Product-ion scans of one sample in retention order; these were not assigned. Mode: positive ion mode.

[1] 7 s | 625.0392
```text
477.9894: 0.04
540.0058: 0.12
622.0288: 1.00
623.0318: 0.18
```

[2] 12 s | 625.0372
```text
477.9899: 0.04
540.0059: 0.10
622.0289: 1.00
623.0318: 0.17
```

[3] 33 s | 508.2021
```text
120.0809: 0.93
121.0835: 0.08
149.0592: 0.07
166.0862: 1.00
167.0893: 0.11
```

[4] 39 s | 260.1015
```text
159.0690: 0.05
160.0756: 0.05
171.0681: 0.07
172.0786: 0.08
183.0677: 0.09
184.0759: 0.34
185.0826: 0.15
186.0912: 1.00
187.0943: 0.19
198.0907: 0.22
226.0861: 0.05
232.0970: 0.27
244.0973: 0.24
```

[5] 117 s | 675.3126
```text
158.0965: 0.29
188.0706: 0.08
214.0862: 0.27
215.0899: 0.04
231.1125: 1.00
232.1156: 0.15
```

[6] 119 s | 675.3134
```text
158.0956: 0.27
188.0715: 0.13
214.0859: 0.29
231.1127: 1.00
232.1163: 0.21
349.0928: 0.09
```

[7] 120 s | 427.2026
```text
119.0856: 0.06
137.0973: 0.06
145.0290: 0.16
163.0388: 0.05
165.0912: 0.29
175.0758: 0.08
177.0548: 1.00
178.0567: 0.08
187.1112: 0.06
203.1054: 0.07
217.1214: 0.05
247.1328: 0.10
265.1440: 0.29
343.1656: 0.12
```

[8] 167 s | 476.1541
```text
120.0447: 0.10
127.0393: 0.13
176.0707: 0.14
177.0747: 0.06
189.0784: 0.06
192.0665: 0.06
194.0807: 0.18
205.0501: 0.52
206.0538: 0.08
212.0923: 0.11
236.0911: 1.00
237.0956: 0.12
254.1018: 0.49
476.1543: 0.09
```

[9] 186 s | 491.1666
```text
127.0395: 0.08
150.0551: 0.07
236.0908: 1.00
237.0939: 0.13
332.1129: 0.11
365.1333: 0.06
473.1650: 0.04
491.1659: 0.15
```

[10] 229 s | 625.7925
```text
225.1231: 0.04
255.1463: 0.08
272.1724: 0.05
477.9903: 0.06
535.7615: 0.04
540.0056: 0.10
541.0103: 0.10
558.0159: 0.04
616.7883: 0.09
617.2899: 0.07
622.0290: 0.61
623.0318: 1.00
624.0339: 0.19
```

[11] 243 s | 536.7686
```text
112.0757: 0.08
145.0493: 0.06
414.3375: 0.21
415.3392: 0.07
527.7632: 1.00
528.2656: 0.64
528.7666: 0.21
529.2695: 0.05
```

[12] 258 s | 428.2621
```text
86.0975: 0.06
120.0802: 0.06
159.1143: 0.06
164.0849: 0.08
165.0902: 1.00
166.0936: 0.06
205.1170: 0.07
255.2110: 0.11
271.2067: 0.07
273.2218: 0.15
407.3121: 0.06
408.3224: 0.08
414.3333: 0.20
426.3418: 0.12
```

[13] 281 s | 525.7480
```text
127.0375: 0.04
135.0811: 0.03
145.0480: 0.04
410.3038: 0.15
411.3093: 0.03
416.3539: 0.05
458.2093: 0.04
459.7226: 0.07
460.2223: 0.03
523.2863: 0.05
525.7474: 1.00
```

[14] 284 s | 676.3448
```text
86.0965: 0.10
120.0817: 0.25
163.0395: 0.52
225.1241: 0.10
237.1300: 0.05
243.1336: 0.08
281.1135: 0.07
493.2320: 0.10
573.3108: 0.04
573.6461: 0.06
637.6750: 0.05
670.0168: 0.04
670.3401: 0.04
676.3453: 1.00
```

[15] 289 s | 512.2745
```text
137.0593: 0.23
149.0995: 0.05
231.1723: 0.12
249.1862: 0.20
277.1787: 1.00
278.1838: 0.16
295.1926: 0.05
320.2250: 0.12
351.2168: 0.51
352.2174: 0.10
431.1819: 0.15
432.1854: 0.06
474.2249: 0.07
492.2344: 0.12
```

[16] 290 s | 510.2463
```text
123.1186: 0.06
137.0607: 0.33
147.1167: 0.06
231.1747: 0.15
249.1841: 0.17
277.1798: 1.00
278.1826: 0.20
295.1909: 0.07
320.2238: 0.06
351.2164: 0.50
352.2230: 0.12
431.1812: 0.11
474.2219: 0.09
492.2370: 0.08
```

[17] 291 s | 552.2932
```text
104.1080: 0.26
125.0006: 0.06
184.0730: 1.00
258.1098: 0.05
534.2792: 0.11
549.7825: 0.12
550.2755: 0.08
552.2941: 0.48
```

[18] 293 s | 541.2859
```text
86.0967: 0.30
120.0805: 0.10
145.0503: 0.10
163.0597: 0.17
184.0744: 0.09
197.1309: 0.09
225.1232: 0.17
243.1326: 0.14
254.1605: 0.12
350.2161: 0.13
356.2227: 0.10
442.3648: 0.16
539.2798: 0.20
541.2852: 1.00
```

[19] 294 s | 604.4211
```text
84.0817: 0.07
86.0955: 0.04
161.1321: 0.11
255.2113: 0.10
256.2106: 0.06
435.2732: 0.07
547.3650: 0.09
602.3321: 0.18
604.4218: 1.00
```

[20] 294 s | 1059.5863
```text
687.3537: 0.02
704.3553: 0.02
1059.5822: 1.00
```

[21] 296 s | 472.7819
```text
86.0972: 1.00
113.0709: 0.19
115.0878: 0.19
120.0823: 0.24
185.1034: 0.40
195.1134: 0.22
209.1414: 0.17
225.1234: 0.45
225.1682: 0.18
237.1337: 0.88
243.1400: 0.23
254.1616: 0.60
339.2574: 0.20
350.2202: 0.28
```

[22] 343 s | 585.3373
```text
123.1165: 0.20
159.0676: 0.05
202.1052: 0.07
216.1238: 1.00
217.1253: 0.11
242.1367: 0.07
324.2198: 0.09
371.2141: 0.16
558.0156: 0.22
585.3386: 0.27
```

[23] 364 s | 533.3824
```text
184.0731: 0.58
531.3668: 0.46
533.3831: 1.00
```

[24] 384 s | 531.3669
```text
184.0725: 0.12
481.2238: 0.03
529.3565: 0.20
531.3669: 1.00
```

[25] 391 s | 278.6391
```text
86.0969: 0.20
104.1090: 0.46
124.9993: 0.34
130.9999: 0.32
136.9292: 0.25
149.0121: 0.21
154.9428: 0.18
172.9516: 0.31
180.9554: 0.25
184.0735: 1.00
198.9686: 0.32
216.9758: 0.41
228.9790: 0.19
240.1007: 0.19
```

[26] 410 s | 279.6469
```text
86.0974: 0.25
104.1077: 0.80
112.9900: 0.29
124.9992: 0.34
131.0027: 0.42
133.0634: 0.31
136.9292: 0.42
149.0133: 0.32
154.9416: 0.42
180.9572: 0.46
184.0737: 1.00
190.9613: 0.28
198.9694: 0.48
216.9787: 0.36
```

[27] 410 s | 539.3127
```text
104.1071: 0.30
146.9815: 0.19
337.2739: 0.14
483.2479: 1.00
484.2526: 0.17
502.3316: 0.06
537.3038: 0.57
539.3115: 0.07
```

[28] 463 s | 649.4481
```text
647.3418: 0.14
649.4509: 1.00
```

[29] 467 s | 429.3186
```text
137.0963: 0.05
165.0915: 0.45
429.3193: 1.00
```

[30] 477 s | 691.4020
```text
184.0740: 0.10
365.1047: 0.05
413.1839: 0.09
519.2906: 0.13
691.4040: 1.00
```

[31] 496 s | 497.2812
```text
104.1100: 0.04
184.0713: 0.10
441.2163: 0.24
442.2242: 0.07
497.2794: 1.00
```

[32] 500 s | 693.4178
```text
184.0744: 0.04
413.1816: 0.10
521.3062: 0.05
549.4225: 0.04
693.4197: 1.00
```

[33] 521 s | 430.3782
```text
137.0953: 0.07
164.0740: 0.13
165.0913: 1.00
166.0941: 0.08
205.1181: 0.06
430.3788: 0.14
```

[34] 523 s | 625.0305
```text
540.0062: 0.10
622.0291: 1.00
623.0316: 0.17
```

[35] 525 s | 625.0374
```text
540.0060: 0.10
622.0291: 1.00
623.0322: 0.17
```

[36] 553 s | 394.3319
```text
124.0384: 1.00
125.0419: 0.08
142.0493: 0.49
376.3252: 0.05
377.3261: 0.05
394.3313: 0.90
```

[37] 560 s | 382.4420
```text
203.0529: 0.15
382.4403: 1.00
```

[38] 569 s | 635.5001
```text
194.1301: 0.03
262.1929: 0.02
396.3070: 0.01
597.4130: 0.02
635.5017: 1.00
```

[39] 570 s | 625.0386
```text
540.0059: 0.10
622.0290: 1.00
623.0313: 0.18
```

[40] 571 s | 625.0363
```text
477.9895: 0.04
540.0062: 0.10
622.0293: 1.00
623.0322: 0.17
```

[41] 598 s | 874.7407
```text
165.0905: 0.34
166.0954: 0.04
167.0697: 0.14
307.2630: 0.11
365.1086: 0.05
428.3653: 1.00
429.3699: 0.52
430.3743: 0.10
445.3682: 0.04
446.3770: 0.06
874.7505: 0.04
```

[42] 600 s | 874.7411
```text
165.0901: 0.31
167.0705: 0.11
307.2629: 0.10
428.3642: 1.00
429.3709: 0.48
430.3754: 0.09
445.3645: 0.04
874.7403: 0.05
```

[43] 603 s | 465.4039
```text
148.1064: 0.13
346.3489: 0.35
418.4069: 1.00
419.4099: 0.48
465.4054: 0.51
```

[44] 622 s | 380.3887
```text
156.1377: 0.30
380.3900: 1.00
```

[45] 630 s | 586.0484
```text
346.3390: 0.05
455.9901: 0.08
475.9905: 0.11
558.0164: 1.00
559.0192: 0.14
570.5212: 0.09
586.0482: 0.35
```

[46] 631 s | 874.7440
```text
165.0912: 0.21
167.0694: 0.13
307.2633: 0.18
428.3650: 1.00
429.3712: 0.43
430.3720: 0.09
445.3703: 0.05
446.3772: 0.06
```

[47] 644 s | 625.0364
```text
540.0062: 0.10
622.0291: 1.00
623.0322: 0.17
```

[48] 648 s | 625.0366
```text
540.0058: 0.10
622.0288: 1.00
623.0313: 0.17
```

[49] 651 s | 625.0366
```text
540.0059: 0.10
622.0292: 1.00
623.0315: 0.17
```

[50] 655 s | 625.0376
```text
477.9893: 0.04
540.0058: 0.10
622.0290: 1.00
623.0318: 0.17
```

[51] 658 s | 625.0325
```text
477.9898: 0.04
540.0063: 0.10
622.0291: 1.00
623.0320: 0.18
```

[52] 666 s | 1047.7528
```text
133.0871: 0.09
245.2288: 0.14
263.2364: 0.21
264.2403: 0.07
307.2633: 1.00
308.2670: 0.29
309.2765: 0.08
614.3961: 0.07
614.8996: 0.08
921.5146: 0.09
1044.0658: 0.08
1044.4069: 0.12
1044.7203: 0.09
1047.7593: 0.57
```

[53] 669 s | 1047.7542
```text
133.0855: 0.20
177.1119: 0.09
245.2261: 0.09
263.2365: 0.21
264.2396: 0.08
307.2634: 1.00
308.2681: 0.18
921.5246: 0.09
922.5206: 0.07
1044.0582: 0.08
1044.3864: 0.10
1045.0559: 0.07
1045.7189: 0.06
1047.7645: 0.46
```

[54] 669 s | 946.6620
```text
133.0857: 0.15
177.1105: 0.06
179.1453: 0.06
195.1231: 0.07
245.2257: 0.10
263.2377: 0.15
307.2629: 1.00
308.2691: 0.20
309.2770: 0.07
685.3781: 0.06
777.5487: 0.07
838.5112: 0.08
839.5218: 0.05
946.6556: 0.34
```

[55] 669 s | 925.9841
```text
133.0859: 0.18
195.1226: 0.07
245.2284: 0.09
263.2378: 0.27
264.2385: 0.05
307.2637: 1.00
308.2676: 0.28
309.2743: 0.05
794.4828: 0.11
794.9817: 0.11
816.4904: 0.10
816.9901: 0.09
922.6424: 0.06
925.9833: 0.28
```

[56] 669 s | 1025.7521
```text
89.0614: 0.05
133.0861: 0.11
177.1116: 0.06
245.2282: 0.09
263.2383: 0.20
307.2636: 1.00
308.2671: 0.19
309.2760: 0.09
592.3871: 0.05
592.8831: 0.08
877.4958: 0.12
878.5074: 0.06
1023.7068: 0.05
1025.7523: 0.45
```

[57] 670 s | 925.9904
```text
89.0588: 0.06
133.0852: 0.18
147.1165: 0.06
177.1111: 0.06
245.2273: 0.11
263.2372: 0.32
307.2625: 1.00
308.2678: 0.27
309.2775: 0.15
794.4824: 0.09
794.9863: 0.10
816.4950: 0.06
817.0010: 0.07
925.9838: 0.29
```

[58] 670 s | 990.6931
```text
89.0593: 0.05
133.0846: 0.11
195.1207: 0.04
245.2254: 0.11
263.2362: 0.24
264.2376: 0.05
281.2452: 0.05
307.2632: 1.00
308.2682: 0.21
309.2771: 0.14
729.4047: 0.08
751.4178: 0.05
883.0392: 0.04
990.6783: 0.28
```

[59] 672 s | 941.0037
```text
133.0846: 0.13
177.1139: 0.07
195.1216: 0.06
245.2264: 0.13
263.2371: 0.26
264.2421: 0.06
307.2633: 1.00
308.2668: 0.19
309.2752: 0.08
816.4938: 0.05
816.9929: 0.05
838.5135: 0.07
838.9983: 0.06
940.9947: 0.26
```

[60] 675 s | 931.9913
```text
133.0862: 0.15
175.1499: 0.06
239.1480: 0.05
245.2290: 0.10
263.2387: 0.22
283.1784: 0.05
307.2639: 1.00
308.2669: 0.18
309.2753: 0.06
816.4974: 0.06
928.8868: 0.05
929.6849: 0.05
930.3121: 0.06
931.9843: 0.39
```

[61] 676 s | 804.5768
```text
89.0608: 0.07
133.0855: 0.16
144.0781: 0.09
166.0887: 0.08
245.2282: 0.16
263.2359: 0.15
307.2632: 1.00
308.2674: 0.24
309.2713: 0.07
450.2521: 0.11
581.3582: 0.17
581.8611: 0.08
721.9875: 0.12
804.5740: 0.43
```

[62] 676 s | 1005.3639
```text
89.0595: 0.05
111.1167: 0.05
133.0867: 0.13
175.1480: 0.07
177.1152: 0.06
245.2268: 0.18
263.2379: 0.22
307.2629: 1.00
308.2661: 0.19
309.2741: 0.10
751.4329: 0.06
751.9308: 0.07
1003.7412: 0.11
1005.3629: 0.32
```

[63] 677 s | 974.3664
```text
133.0872: 0.09
177.1110: 0.08
245.2281: 0.15
263.2381: 0.21
307.2627: 1.00
308.2657: 0.28
309.2770: 0.08
707.3915: 0.06
970.3404: 0.10
970.6746: 0.13
971.0110: 0.10
971.3403: 0.09
971.6840: 0.07
972.7150: 0.09
```

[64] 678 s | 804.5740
```text
133.0860: 0.11
245.2273: 0.18
263.2359: 0.24
307.2639: 1.00
308.2638: 0.22
309.2812: 0.06
450.2418: 0.15
450.7422: 0.09
581.3593: 0.17
581.8534: 0.09
701.3947: 0.07
705.1652: 0.07
721.4822: 0.08
804.5803: 0.57
```

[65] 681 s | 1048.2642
```text
245.2253: 0.16
263.2376: 0.18
307.2625: 1.00
308.2655: 0.18
309.2752: 0.10
614.3886: 0.07
921.5239: 0.18
1044.0626: 0.09
1044.3975: 0.07
1044.7272: 0.14
1045.0460: 0.13
1045.3945: 0.10
1046.7419: 0.07
1048.2629: 0.80
```

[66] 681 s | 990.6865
```text
89.0603: 0.05
133.0849: 0.13
177.1121: 0.06
245.2235: 0.09
263.2365: 0.25
264.2401: 0.04
289.2515: 0.04
307.2622: 1.00
308.2668: 0.20
309.2766: 0.17
333.2773: 0.04
729.4022: 0.06
883.0422: 0.06
990.6913: 0.36
```

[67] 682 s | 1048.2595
```text
133.0864: 0.12
245.2245: 0.08
263.2370: 0.23
264.2389: 0.07
276.1549: 0.05
307.2640: 1.00
308.2664: 0.28
309.2717: 0.07
614.3972: 0.05
921.5265: 0.14
922.5262: 0.07
1044.7224: 0.13
1045.0619: 0.07
1048.2612: 0.74
```

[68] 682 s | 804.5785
```text
95.0866: 0.10
133.0842: 0.09
177.1110: 0.11
245.2264: 0.17
263.2351: 0.26
307.2625: 1.00
308.2693: 0.26
309.2735: 0.08
450.2445: 0.15
581.3562: 0.19
721.4688: 0.12
721.9872: 0.09
722.4832: 0.07
804.5753: 0.55
```

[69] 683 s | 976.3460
```text
95.0867: 0.05
133.0862: 0.12
245.2277: 0.18
263.2376: 0.24
264.2418: 0.07
307.2635: 1.00
308.2674: 0.18
309.2763: 0.08
663.3676: 0.06
972.7081: 0.08
973.2133: 0.07
973.7070: 0.07
974.7274: 0.23
976.3413: 0.43
```

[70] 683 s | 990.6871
```text
133.0871: 0.17
165.1631: 0.06
177.1156: 0.04
195.1246: 0.04
239.1493: 0.05
245.2239: 0.18
263.2362: 0.32
264.2416: 0.08
307.2637: 1.00
308.2635: 0.17
309.2809: 0.14
311.2943: 0.05
883.0458: 0.06
990.6832: 0.43
```

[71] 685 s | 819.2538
```text
95.0863: 0.07
133.0860: 0.13
245.2263: 0.19
263.2379: 0.19
307.2627: 1.00
308.2646: 0.18
309.2750: 0.08
472.2598: 0.22
472.7599: 0.09
603.3751: 0.13
743.4933: 0.17
743.9913: 0.15
744.5016: 0.08
819.2528: 0.51
```

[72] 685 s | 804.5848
```text
133.0832: 0.08
177.1112: 0.08
245.2255: 0.16
263.2375: 0.29
264.2418: 0.09
307.2628: 1.00
308.2646: 0.16
309.2759: 0.08
450.2446: 0.09
581.3580: 0.20
581.8593: 0.09
721.4825: 0.13
722.4855: 0.07
804.5743: 0.49
```

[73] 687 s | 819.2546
```text
133.0933: 0.09
163.1483: 0.08
245.2255: 0.12
263.2369: 0.25
307.2634: 1.00
308.2670: 0.22
309.2692: 0.08
472.2532: 0.23
603.3660: 0.14
603.8785: 0.13
743.4944: 0.13
743.9922: 0.15
744.4904: 0.09
819.2556: 0.52
```

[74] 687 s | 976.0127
```text
95.0844: 0.08
133.0846: 0.17
245.2276: 0.15
263.2379: 0.25
264.2396: 0.09
307.2639: 1.00
308.2674: 0.30
309.2744: 0.11
707.3857: 0.09
860.5132: 0.06
972.7115: 0.08
973.2131: 0.09
973.7062: 0.10
976.0122: 0.49
```

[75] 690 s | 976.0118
```text
133.0868: 0.12
177.1124: 0.05
245.2265: 0.19
263.2344: 0.24
264.2392: 0.13
307.2627: 1.00
308.2691: 0.29
309.2750: 0.07
729.4063: 0.10
729.9144: 0.05
972.7279: 0.09
973.2075: 0.12
973.7190: 0.11
976.0103: 0.47
```

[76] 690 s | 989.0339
```text
133.0869: 0.14
177.1142: 0.07
245.2260: 0.13
263.2368: 0.20
307.2630: 1.00
308.2644: 0.20
309.2769: 0.11
729.4096: 0.07
985.0197: 0.10
985.3566: 0.20
985.6838: 0.14
986.0278: 0.16
986.3665: 0.14
986.6925: 0.08
```

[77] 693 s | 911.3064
```text
133.0875: 0.13
137.1317: 0.07
245.2281: 0.09
263.2381: 0.25
307.2632: 1.00
308.2670: 0.22
309.2786: 0.08
772.4655: 0.07
794.4832: 0.10
794.9844: 0.10
907.6408: 0.08
908.6971: 0.09
909.2018: 0.12
911.3078: 0.38
```

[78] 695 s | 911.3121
```text
133.0873: 0.10
245.2280: 0.13
263.2380: 0.18
307.2630: 1.00
308.2666: 0.20
309.2767: 0.08
772.4659: 0.09
772.9707: 0.09
794.9840: 0.09
907.3126: 0.08
907.6443: 0.11
908.6955: 0.12
909.1926: 0.09
911.3082: 0.37
```

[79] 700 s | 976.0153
```text
133.0877: 0.12
195.1223: 0.06
245.2267: 0.18
263.2359: 0.21
307.2633: 1.00
308.2682: 0.22
309.2761: 0.09
729.4025: 0.06
882.5319: 0.07
972.7105: 0.08
973.2193: 0.10
973.7189: 0.10
974.2134: 0.07
976.0063: 0.50
```

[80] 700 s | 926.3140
```text
133.0841: 0.09
195.1222: 0.11
245.2265: 0.15
263.2351: 0.25
307.2636: 1.00
308.2677: 0.22
309.2766: 0.10
794.4836: 0.06
794.9822: 0.08
816.4957: 0.15
816.9945: 0.11
817.5003: 0.07
922.6575: 0.08
926.3156: 0.50
```

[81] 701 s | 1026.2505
```text
89.0614: 0.07
133.0853: 0.11
245.2262: 0.15
263.2368: 0.19
307.2635: 0.93
308.2639: 0.18
592.3828: 0.13
592.8787: 0.06
743.4885: 0.05
877.5010: 0.14
1024.0526: 0.05
1024.3805: 0.07
1024.7214: 0.05
1026.2489: 1.00
```

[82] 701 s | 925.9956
```text
133.0874: 0.17
195.1225: 0.07
245.2252: 0.12
263.2370: 0.24
307.2634: 1.00
308.2680: 0.22
794.4838: 0.10
794.9800: 0.09
795.4836: 0.09
816.4954: 0.13
817.0005: 0.10
817.4894: 0.07
922.3190: 0.09
922.6454: 0.10
```

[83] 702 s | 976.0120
```text
133.0881: 0.15
179.1437: 0.05
195.1236: 0.06
245.2279: 0.15
263.2383: 0.24
264.2409: 0.06
307.2626: 1.00
308.2651: 0.17
309.2770: 0.09
729.4142: 0.05
972.7177: 0.08
973.2073: 0.12
973.7248: 0.07
976.0105: 0.46
```

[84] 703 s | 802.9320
```text
95.0877: 0.11
133.0853: 0.10
245.2296: 0.14
263.2410: 0.19
307.2641: 1.00
308.2646: 0.16
450.2402: 0.12
450.7439: 0.08
453.3123: 0.06
581.3521: 0.20
721.4744: 0.13
721.9839: 0.15
722.4905: 0.10
751.4142: 0.06
```

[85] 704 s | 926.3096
```text
123.1158: 0.08
245.2269: 0.16
263.2387: 0.25
307.2617: 1.00
308.2668: 0.17
309.2795: 0.10
794.4846: 0.07
794.9796: 0.10
795.4893: 0.09
816.4938: 0.17
816.9977: 0.12
922.3148: 0.10
922.6459: 0.09
926.3130: 0.48
```

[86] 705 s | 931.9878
```text
133.0876: 0.08
149.1342: 0.07
177.1107: 0.10
195.1237: 0.07
245.2269: 0.21
263.2352: 0.33
283.1793: 0.08
307.2642: 1.00
308.2680: 0.22
309.2765: 0.12
816.9926: 0.08
929.1357: 0.08
930.3275: 0.10
931.9872: 0.69
```

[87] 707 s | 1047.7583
```text
239.1486: 0.10
245.2255: 0.25
263.2345: 0.16
307.2642: 1.00
308.2655: 0.22
309.2733: 0.10
614.3945: 0.11
921.5261: 0.09
1044.0566: 0.13
1044.3922: 0.26
1044.7234: 0.22
1045.0594: 0.11
1045.3949: 0.15
1047.7566: 0.83
```

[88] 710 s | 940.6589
```text
89.0607: 0.07
133.0850: 0.22
245.2239: 0.17
263.2357: 0.21
307.2645: 1.00
308.2668: 0.25
309.2827: 0.07
641.3644: 0.07
685.3787: 0.08
794.9900: 0.08
816.9965: 0.08
838.5073: 0.12
937.3171: 0.07
940.6612: 0.54
```

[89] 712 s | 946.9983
```text
133.0868: 0.09
149.1333: 0.08
177.1086: 0.08
245.2244: 0.10
263.2381: 0.27
264.2379: 0.07
307.2621: 1.00
308.2650: 0.22
309.2823: 0.08
685.3752: 0.08
707.3809: 0.06
838.5112: 0.06
945.3157: 0.06
946.9945: 0.61
```

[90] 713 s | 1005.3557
```text
89.0605: 0.10
133.0853: 0.10
177.1115: 0.11
245.2242: 0.11
263.2365: 0.34
307.2638: 1.00
308.2663: 0.20
309.2745: 0.11
751.4326: 0.07
751.9236: 0.07
833.4753: 0.07
1001.3658: 0.07
1003.7328: 0.54
1005.3665: 0.35
```

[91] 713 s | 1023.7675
```text
133.0875: 0.09
245.2282: 0.10
263.2379: 0.18
307.2628: 1.00
308.2675: 0.25
309.2781: 0.12
877.5060: 0.18
878.5009: 0.08
1019.7004: 0.19
1020.0355: 0.26
1020.2586: 0.09
1020.3682: 0.36
1020.7016: 0.26
1021.0397: 0.21
```

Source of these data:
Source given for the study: food metagenome
Acquired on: maXis
Material: food
Method: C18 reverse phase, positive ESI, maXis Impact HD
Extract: ethanol-water
Project: GFOP - Food - Plate1-26;28
